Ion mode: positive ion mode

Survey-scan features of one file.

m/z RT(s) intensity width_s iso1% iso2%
145.379 13 1.1e6 9 - -
145.379 16 9.3e5 19 - -
303.895 16 1.8e5 35 - -
215.983 19 2.9e5 38 - -
391.284 23 1.2e6 19 - -
207.985 23 6.1e5 19 - -
331.885 23 5.4e5 13 - -
232.967 23 3.5e5 38 - -
266.938 26 6.6e5 22 - -
145.380 26 5.4e5 9 - -
154.990 26 4.1e5 22 - -
186.957 26 3.3e5 38 - -
257.928 26 2.7e5 35 - -
321.882 26 1.9e5 22 - -
249.957 26 1.8e5 31 - -
223.673 26 1.5e5 31 - -
145.380 29 9.2e5 31 - -
249.970 29 4.7e5 41 - -
384.869 29 3.3e5 25 - -
202.078 29 3.2e5 16 - -
245.993 29 3.1e5 22 - -
214.090 29 3.0e5 35 - -
209.981 29 2.3e5 41 - -
258.243 29 2.0e5 25 - -
193.989 29 2.0e5 16 - -
265.933 29 1.9e5 25 - -
287.149 29 1.8e5 22 - -
128.951 29 1.2e5 28 - -
145.381 32 1.0e6 16 - -
187.960 32 7.3e5 22 - -
235.980 32 6.6e5 31 - -
232.980 32 4.1e5 31 - -
225.996 32 4.1e5 22 - -
180.990 32 3.9e5 35 - -
267.247 32 2.7e5 41 - -
279.945 32 2.4e5 38 - -
225.015 32 1.9e5 22 - -
391.284 35 1.2e6 13 - -
145.381 35 6.3e5 19 - -
141.958 35 4.4e5 25 - -
238.935 35 3.5e5 41 - -
171.993 35 2.8e5 22 - -
432.851 35 2.2e5 22 - -
224.186 35 2.1e5 31 - -
305.179 35 2.0e5 22 - -
114.971 35 1.7e5 35 - -
200.972 38 5.5e5 22 - -
118.470 38 4.6e5 25 - -
255.232 38 4.0e5 19 - -
154.990 38 3.6e5 19 - -
241.216 38 3.4e5 28 - -
213.983 38 2.8e5 25 - -
272.258 38 2.8e5 38 - -
241.884 38 2.7e5 35 - -
368.238 38 2.0e5 25 - -
145.382 41 1.3e6 19 - -
224.012 41 1.3e6 25 - -
167.013 41 1.0e6 19 - -
331.885 41 5.0e5 25 - -
172.977 41 4.6e5 28 - -
228.991 41 3.2e5 16 - -
211.004 41 2.6e5 41 - -
229.933 41 2.3e5 28 - -
238.943 41 2.1e5 28 - -
285.066 41 2.0e5 38 - -
199.986 45 1.1e6 50 - -
397.191 45 1.1e6 16 - -
266.244 45 1.1e6 25 - -
279.159 45 9.6e5 13 - -
203.983 45 7.5e5 31 - -
304.932 45 5.2e5 19 - -
331.029 45 4.3e5 19 - -
237.942 45 3.8e5 25 - -
257.928 45 2.8e5 25 - -
352.908 45 2.5e5 22 - -
245.993 45 2.5e5 22 - -
204.967 48 1.1e6 28 - -
197.993 48 8.9e5 38 - -
230.982 48 8.1e5 16 - -
236.936 48 7.8e5 50 - -
284.911 48 5.7e5 28 - -
279.909 48 5.3e5 13 - -
283.263 48 4.5e5 28 - -
229.987 48 3.8e5 16 - -
449.354 48 3.8e5 22 - -
253.965 48 3.6e5 35 - -
392.815 48 3.2e5 31 - -
181.988 48 3.2e5 31 - -
191.055 48 3.0e5 19 - -
192.976 48 1.9e5 19 - -
200.996 48 1.7e5 19 - -
158.003 51 4.7e5 19 - -
145.930 51 2.4e5 38 - -
212.938 51 1.6e5 22 - -
213.018 54 1.1e6 9 - -
175.117 64 1.3e6 16 21 -
145.384 64 1.3e6 13 - -
349.230 67 1.1e6 13 - -
145.384 67 9.0e5 13 - -
145.384 70 1.2e6 35 - -
